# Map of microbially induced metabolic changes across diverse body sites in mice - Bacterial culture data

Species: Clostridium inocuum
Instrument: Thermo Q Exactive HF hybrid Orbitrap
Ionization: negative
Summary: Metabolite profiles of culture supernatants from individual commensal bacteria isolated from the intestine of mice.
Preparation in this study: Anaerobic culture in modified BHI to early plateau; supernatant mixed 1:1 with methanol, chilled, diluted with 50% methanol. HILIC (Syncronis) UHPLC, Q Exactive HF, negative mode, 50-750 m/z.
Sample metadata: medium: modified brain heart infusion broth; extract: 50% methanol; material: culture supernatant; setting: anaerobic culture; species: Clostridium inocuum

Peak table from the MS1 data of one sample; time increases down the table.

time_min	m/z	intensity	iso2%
8.28	191.928	1.0e4	-
8.29	511.265	2.6e4	-
8.29	194.923	1.9e4	-
8.30	559.271	4.3e4	-
8.30	318.129	2.4e4	-
8.30	573.265	1.7e4	-
8.30	470.223	1.7e4	-
8.32	301.150	7.7e4	-
8.32	300.988	7.1e4	-
8.32	232.931	6.6e4	-
8.32	236.014	6.3e4	-
8.32	147.042	6.0e4	-
8.32	165.018	5.4e4	-
8.32	560.255	4.7e4	-
8.32	514.249	4.2e4	-
8.32	171.910	3.1e4	-
8.32	500.234	3.1e4	-
8.32	406.181	2.9e4	-
8.32	431.150	2.8e4	-
8.32	337.061	2.7e4	-
8.32	407.165	2.6e4	-
8.32	309.108	2.5e4	-
8.32	147.029	2.1e4	-
8.32	129.019	2.1e4	-
8.32	259.128	1.9e4	-
8.32	566.256	1.8e4	-
8.32	594.250	1.7e4	-
8.32	361.171	1.5e4	-
8.32	121.029	1.4e4	-
8.32	327.166	1.4e4	-
8.32	359.192	1.4e4	-
8.32	251.988	1.4e4	-
8.32	177.022	1.3e4	-
8.32	399.270	1.2e4	-
8.32	417.197	1.1e4	-
8.32	525.228	1.1e4	-
8.33	290.134	9.0e4	-
8.33	373.171	4.3e4	-
8.33	188.103	3.6e4	-
8.33	61.988	2.7e4	-
8.33	371.192	2.4e4	-
8.33	650.349	2.3e4	-
8.33	299.135	1.4e4	-
8.33	405.197	1.4e4	-
8.33	247.970	1.2e4	-
8.33	515.244	1.1e4	-
8.33	445.192	1.0e4	-
8.34	685.315	7.9e4	-
8.34	202.082	7.6e4	-
8.34	301.129	7.5e4	-
8.34	463.148	5.4e4	-
8.34	380.228	4.6e4	-
8.34	229.082	4.4e4	-
8.34	543.276	4.4e4	-
8.34	476.234	3.8e4	-
8.34	274.139	3.5e4	-
8.34	716.344	3.4e4	-
8.34	502.213	3.1e4	-
8.34	501.229	2.4e4	-
8.34	84.009	2.3e4	-
8.34	296.064	2.0e4	-
8.34	340.197	1.7e4	-
8.34	244.986	1.7e4	-
8.34	458.223	1.5e4	-
8.34	405.249	1.5e4	-
8.34	365.155	1.4e4	-
8.34	317.145	1.3e4	-
8.35	126.880	8.4e4	-
8.35	428.213	5.8e4	-
8.35	336.857	5.7e4	-
8.35	604.244	5.3e4	-
8.35	304.150	5.2e4	-
8.35	170.870	5.2e4	-
8.35	287.135	4.3e4	-
8.35	213.048	4.1e4	-
8.35	173.092	3.2e4	-
8.35	431.176	3.2e4	-
8.35	101.072	1.7e4	-
8.35	187.006	1.0e4	-
8.36	371.264	8.7e4	-
8.36	423.234	1.5e4	-
8.38	174.087	9.2e4	-
8.38	252.145	5.5e4	-
8.38	131.082	3.9e4	-
8.38	157.011	3.6e4	-
8.38	306.093	3.5e4	-
8.38	460.203	1.8e4	-
8.38	357.176	1.1e4	-
8.39	243.058	9.2e4	-
8.39	503.159	3.8e4	-
8.39	385.255	3.7e4	-
8.39	618.260	3.4e4	-
8.39	290.134	3.0e4	-
8.39	463.265	1.7e4	-
8.39	302.134	1.1e4	-
8.40	617.310	7.1e4	-
8.40	232.093	6.4e4	-
8.40	499.250	5.8e4	-
8.40	117.918	4.1e4	-
8.40	100.926	3.8e4	-
